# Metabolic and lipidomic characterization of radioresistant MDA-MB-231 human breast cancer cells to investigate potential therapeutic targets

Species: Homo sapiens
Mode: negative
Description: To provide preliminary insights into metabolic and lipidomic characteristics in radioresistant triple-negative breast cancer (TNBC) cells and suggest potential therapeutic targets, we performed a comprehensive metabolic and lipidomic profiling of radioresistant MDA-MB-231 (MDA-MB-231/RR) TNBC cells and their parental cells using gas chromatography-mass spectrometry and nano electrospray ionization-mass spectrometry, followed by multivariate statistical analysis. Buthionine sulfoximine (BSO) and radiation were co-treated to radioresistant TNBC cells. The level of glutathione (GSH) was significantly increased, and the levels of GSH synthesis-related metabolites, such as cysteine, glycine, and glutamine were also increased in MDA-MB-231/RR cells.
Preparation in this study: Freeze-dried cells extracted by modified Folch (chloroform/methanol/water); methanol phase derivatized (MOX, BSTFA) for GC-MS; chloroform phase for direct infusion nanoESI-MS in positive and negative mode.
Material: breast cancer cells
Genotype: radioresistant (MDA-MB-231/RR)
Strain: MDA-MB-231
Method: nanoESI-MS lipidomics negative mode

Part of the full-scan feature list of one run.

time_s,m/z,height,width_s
42,818.5,5.6e3,4
42,593.1,3.6e3,4
42,538.1,4.6e3,6
42,835.6,4.5e3,2
42,578.3,4.5e3,2
42,888.5,3.0e3,3
43,766.5,3.7e3,5
43,511.5,3.0e3,3
43,551.0,3.0e3,1
43,818.1,2.8e3,2
43,1038.9,2.7e3,5
43,721.3,2.6e3,2
43,618.2,4.5e3,3
43,722.6,3.3e3,6
43,569.2,3.1e3,11
43,792.5,3.0e3,6
43,550.5,2.9e3,2
43,844.5,2.8e3,9
43,1056.7,2.6e3,2
43,778.7,2.6e3,3
43,816.4,2.5e3,8
43,561.7,6.1e3,1
43,567.4,4.7e3,5
43,534.3,4.3e3,4
43,577.7,3.8e3,2
43,549.1,3.5e3,7
43,820.5,3.1e3,7
43,635.1,3.1e3,5
43,746.7,2.8e3,2
43,1041.3,3.3e3,16
43,1068.9,2.7e3,5
43,575.3,2.7e3,4
43,512.1,2.6e3,1
43,580.5,3.6e3,2
43,615.0,3.5e3,4
43,638.1,3.4e3,5
43,640.1,3.1e3,6
43,538.1,6.1e3,7
43,590.2,4.6e3,5
43,633.9,3.3e3,3
43,628.2,2.6e3,6
43,1014.6,3.2e3,4
43,844.7,2.7e3,2
43,618.5,2.6e3,1
43,596.4,6.1e3,2
43,1069.4,3.0e3,5
43,742.6,2.8e3,6
43,510.1,2.7e3,3
43,751.6,2.7e3,3
44,535.9,6.2e3,2
44,550.2,4.7e3,12
44,631.0,4.1e3,6
44,596.8,3.4e3,1
44,578.8,2.6e3,2
44,820.5,2.6e3,7
44,614.0,4.6e3,6
44,789.9,4.3e3,1
44,534.2,3.4e3,4
44,533.0,3.3e3,6
44,811.4,3.0e3,9
44,1066.4,3.7e3,2
44,835.2,3.5e3,7
44,597.9,3.3e3,5
44,577.0,2.9e3,4
44,750.3,2.6e3,1
44,790.4,5.5e3,6
44,761.7,5.3e3,2
44,819.5,4.2e3,6
44,615.6,3.8e3,3
44,1086.6,3.0e3,2
44,764.7,2.8e3,4
44,1066.3,3.8e3,4
44,1064.5,3.3e3,2
44,767.6,2.7e3,6
44,1067.7,3.2e3,9
44,757.6,2.6e3,2
44,561.7,6.1e3,2
44,805.5,4.1e3,4
44,864.6,3.8e3,6
44,606.2,3.7e3,3
44,533.3,3.2e3,6
44,510.0,2.8e3,6
44,818.4,6.2e3,5
44,790.6,5.1e3,1
44,835.5,4.9e3,5
44,833.5,4.0e3,16
44,1063.5,3.7e3,6
44,764.5,3.3e3,7
44,613.4,3.1e3,1
44,776.4,3.1e3,2
44,1061.5,2.7e3,16
44,549.3,2.6e3,1
45,758.1,5.2e3,14
45,809.9,4.3e3,9
45,883.7,3.8e3,3
45,1031.0,2.6e3,3
45,539.1,5.9e3,6
45,834.2,5.3e3,3
45,861.6,3.8e3,9
45,775.7,3.7e3,7
